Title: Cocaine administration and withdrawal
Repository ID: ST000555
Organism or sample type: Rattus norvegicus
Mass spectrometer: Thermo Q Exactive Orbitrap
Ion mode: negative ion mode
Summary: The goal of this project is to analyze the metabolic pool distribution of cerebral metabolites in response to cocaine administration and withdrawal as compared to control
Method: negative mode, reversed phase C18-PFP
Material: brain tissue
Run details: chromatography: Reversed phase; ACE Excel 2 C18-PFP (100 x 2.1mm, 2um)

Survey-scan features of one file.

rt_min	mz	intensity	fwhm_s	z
2.73	815.8	1.7e4	4	-
2.73	338.2	1.6e4	3	-
2.73	304.2	6.9e3	2	-
2.73	601.3	6.1e3	4	-
2.73	436.1	3.6e4	4	1
2.73	309.2	1.5e4	2	1
2.73	602.9	1.1e4	3	1
2.73	511.9	9.9e3	3	-
2.73	859.0	9.5e3	3	-
2.73	624.2	8.4e3	1	-
2.74	242.2	2.2e4	2	1
2.74	873.1	1.3e4	3	1
2.74	792.4	9.3e3	2	-
2.75	378.1	5.1e4	3	1
2.75	380.2	3.1e4	2	1
2.75	229.1	2.8e4	2	-
2.75	467.2	1.2e4	2	-
2.75	486.1	9.9e3	2	-
2.75	816.8	6.8e3	4	1
2.76	230.2	1.4e4	2	1
2.76	837.1	1.1e4	4	-
2.76	801.0	9.4e3	3	-
2.76	859.3	7.7e3	5	-
2.76	359.2	9.1e3	3	-
2.76	827.2	6.8e3	5	-
2.77	425.2	8.1e3	3	-
2.77	323.1	7.6e3	2	-
2.78	911.4	2.1e4	2	1
2.78	556.1	7.5e3	3	1
2.78	723.6	6.8e3	3	-
2.79	910.8	1.1e4	4	-
2.79	305.1	1.1e4	2	-
2.79	388.2	1.1e4	2	-
2.79	370.2	9.1e3	2	-
2.79	389.2	6.7e3	3	-
2.80	744.6	6.7e3	4	-
2.80	289.1	6.3e3	3	-
2.80	410.3	3.1e4	2	1
2.80	413.5	8.4e3	3	-
2.81	379.2	1.6e4	2	-
